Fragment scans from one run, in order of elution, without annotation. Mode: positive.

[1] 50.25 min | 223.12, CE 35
strong (>30%): 207.01
medium (5-30%): 208.01 208.96

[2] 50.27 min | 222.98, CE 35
strong (>30%): 207.04
medium (5-30%): 208.10 209.04

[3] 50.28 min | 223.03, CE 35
strong (>30%): 207.03
medium (5-30%): 208.05 209.01
weak (<5%): 209.99

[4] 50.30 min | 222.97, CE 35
strong (>30%): 207.04
medium (5-30%): 208.05 209.02

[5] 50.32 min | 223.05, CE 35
strong (>30%): 207.07
medium (5-30%): 208.05 209.00

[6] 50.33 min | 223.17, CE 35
strong (>30%): 206.99
medium (5-30%): 208.03 209.03

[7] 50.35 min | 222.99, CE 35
strong (>30%): 207.07
medium (5-30%): 208.05 209.07

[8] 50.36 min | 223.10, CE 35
strong (>30%): 207.04
medium (5-30%): 208.09 209.05

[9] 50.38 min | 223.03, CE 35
strong (>30%): 207.05
medium (5-30%): 208.02 208.96
weak (<5%): 209.95

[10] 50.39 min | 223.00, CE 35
strong (>30%): 207.01
medium (5-30%): 208.03 208.96

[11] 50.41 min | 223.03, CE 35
strong (>30%): 207.05
medium (5-30%): 208.06 209.02

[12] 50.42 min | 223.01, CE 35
strong (>30%): 207.03
medium (5-30%): 208.03 209.05
weak (<5%): 210.08

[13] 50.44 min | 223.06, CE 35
strong (>30%): 207.00
medium (5-30%): 208.02 209.01

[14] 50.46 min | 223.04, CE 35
strong (>30%): 207.02
medium (5-30%): 208.04 209.01

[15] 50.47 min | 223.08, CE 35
strong (>30%): 207.04
medium (5-30%): 208.01 208.98
weak (<5%): 210.03

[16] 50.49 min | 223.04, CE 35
strong (>30%): 207.04
medium (5-30%): 208.03 209.00

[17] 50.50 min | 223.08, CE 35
strong (>30%): 207.03
medium (5-30%): 208.02 208.96

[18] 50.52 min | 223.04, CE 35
strong (>30%): 207.01
medium (5-30%): 208.06 209.03

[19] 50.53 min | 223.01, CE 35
strong (>30%): 207.01
medium (5-30%): 208.03 209.02

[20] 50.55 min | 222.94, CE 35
strong (>30%): 207.02
medium (5-30%): 208.03 209.01

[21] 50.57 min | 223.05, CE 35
strong (>30%): 207.04
medium (5-30%): 208.04 209.03

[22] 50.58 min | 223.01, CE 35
strong (>30%): 207.03
medium (5-30%): 208.03 208.98

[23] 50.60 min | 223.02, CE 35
strong (>30%): 207.07
medium (5-30%): 208.11 209.03

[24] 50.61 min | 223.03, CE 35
strong (>30%): 207.06
medium (5-30%): 208.07 209.03
weak (<5%): 210.12

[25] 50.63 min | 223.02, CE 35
strong (>30%): 207.07
medium (5-30%): 208.08 209.02

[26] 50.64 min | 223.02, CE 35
strong (>30%): 206.99
medium (5-30%): 208.05 208.99

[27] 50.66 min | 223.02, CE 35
strong (>30%): 207.03
medium (5-30%): 208.11 209.15

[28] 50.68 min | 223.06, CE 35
strong (>30%): 207.03
medium (5-30%): 208.10 209.05

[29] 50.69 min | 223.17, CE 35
strong (>30%): 207.09
medium (5-30%): 208.07 208.97

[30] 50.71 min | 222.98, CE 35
strong (>30%): 207.01
medium (5-30%): 208.02 209.04

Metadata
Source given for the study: Lotus japonicus
Mass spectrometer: LTQ-FT (Thermo Fisher Scientific)
Run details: organism: Lotus japonicus; tissue: stem; ecotype: MG-20
Project: Metabolic profiling of flavonoids in Lotus japonicus
